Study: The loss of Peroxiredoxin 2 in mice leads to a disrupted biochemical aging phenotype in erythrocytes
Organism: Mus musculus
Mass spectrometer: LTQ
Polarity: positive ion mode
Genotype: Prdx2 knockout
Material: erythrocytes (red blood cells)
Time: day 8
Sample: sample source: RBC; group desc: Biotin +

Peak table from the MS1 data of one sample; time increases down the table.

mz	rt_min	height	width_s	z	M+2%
754.3	5.98	4.1e4	4	-	-
857.3	5.98	3.3e4	3	-	-
427.2	5.98	3.2e4	3	-	-
854.4	5.98	2.8e4	5	-	-
462.5	5.98	2.3e4	4	-	-
522.5	5.98	1.2e4	8	-	-
652.1	5.98	1.0e4	6	-	-
749.3	5.99	5.3e4	4	-	-
873.4	5.99	4.3e4	3	-	-
867.6	5.99	3.9e4	2	-	-
604.4	5.99	3.6e4	3	-	-
755.9	5.99	2.8e4	4	-	-
969.4	5.99	2.7e4	2	-	-
925.5	5.99	2.1e4	3	-	-
987.0	5.99	1.6e4	3	-	-
262.2	5.99	1.1e4	4	-	-
620.4	6.00	6.7e4	4	-	-
819.5	6.00	5.0e4	2	-	-
730.4	6.00	3.5e4	5	-	-
639.3	6.00	3.3e4	3	-	-
886.1	6.00	3.0e4	2	-	-
848.4	6.00	4.3e4	4	-	-
862.8	6.00	4.0e4	6	-	-
861.3	6.00	3.4e4	3	-	-
792.3	6.00	3.1e4	3	-	-
255.3	6.00	2.2e4	6	-	-
496.5	6.00	2.0e4	7	-	-
748.5	6.01	5.0e4	2	-	-
623.4	6.01	5.0e4	3	-	-
831.9	6.01	3.6e4	5	-	-
640.4	6.01	2.8e4	3	-	-
775.5	6.01	2.2e4	5	-	-
505.3	6.01	2.2e4	3	-	-
796.4	6.02	6.5e4	3	-	-
459.2	6.02	3.2e4	9	-	-
893.2	6.02	2.9e4	3	-	-
513.3	6.02	2.5e4	5	-	-
516.5	6.02	1.5e4	4	-	-
743.4	6.02	6.8e4	2	-	-
860.3	6.02	4.3e4	2	-	-
507.3	6.02	2.4e4	6	-	-
321.5	6.02	2.0e4	6	-	-
297.2	6.03	3.5e4	2	-	-
758.9	6.03	2.6e4	5	-	-
565.5	6.03	2.5e4	4	-	-
877.0	6.03	2.5e4	2	-	-
479.3	6.03	1.7e4	4	-	-
712.3	6.03	1.1e4	3	-	-
858.4	6.04	2.9e4	5	1	-
313.1	6.04	2.6e4	3	-	-
387.4	6.04	1.7e4	5	-	-
679.7	6.04	1.3e4	3	-	-
528.3	6.05	5.2e4	2	1	-
525.2	6.05	1.9e4	4	-	-
760.0	6.05	3.6e4	4	-	-
361.5	6.05	2.8e4	3	-	-
507.8	6.05	2.1e4	3	-	-
681.7	6.05	2.1e4	5	-	-
722.9	6.05	1.9e4	3	-	-
533.5	6.05	1.9e4	3	-	-
578.5	6.05	1.9e4	5	-	-
524.8	6.05	1.8e4	5	-	-
998.6	6.05	1.8e4	4	-	-
335.4	6.05	1.2e4	4	-	-
809.8	6.06	5.7e4	2	-	-
821.9	6.06	4.3e4	6	-	-
824.0	6.06	3.4e4	6	-	-
327.2	6.06	2.1e4	3	-	-
717.5	6.06	2.1e4	5	-	-
889.2	6.06	1.7e4	3	-	-
526.2	6.06	1.7e4	4	-	-
840.2	6.06	1.4e4	3	-	-
903.5	6.06	1.3e4	7	-	-
778.5	6.06	1.3e4	3	-	-
894.0	6.06	9.8e3	2	-	-
672.4	6.07	5.3e4	2	-	-
758.3	6.07	3.2e4	2	-	-
133.1	6.07	2.8e4	4	-	-
344.3	6.07	2.4e4	5	-	-
904.7	6.07	1.8e4	7	-	-
341.5	6.07	1.7e4	8	-	-
848.8	6.07	1.7e4	4	-	-
381.3	6.07	1.5e4	4	-	-
856.4	6.07	1.5e4	4	-	-
127.1	6.07	1.3e4	3	-	-
461.9	6.07	9.1e3	4	-	-
275.2	6.07	8.2e3	4	-	-
130.2	6.07	6.3e4	7	-	-
721.4	6.07	4.0e4	1	-	-
748.5	6.07	3.1e4	4	-	-
449.9	6.07	2.5e4	7	-	-
414.5	6.07	1.9e4	3	-	-
983.5	6.07	1.6e4	3	-	-
860.8	6.07	1.3e4	3	-	-
343.0	6.07	1.1e4	3	-	-
610.3	6.07	1.1e4	3	-	-
866.4	6.07	1.0e4	4	-	-
543.9	6.07	1.0e4	3	-	-
347.2	6.07	9.5e3	3	-	-
129.1	6.08	3.9e4	8	-	-
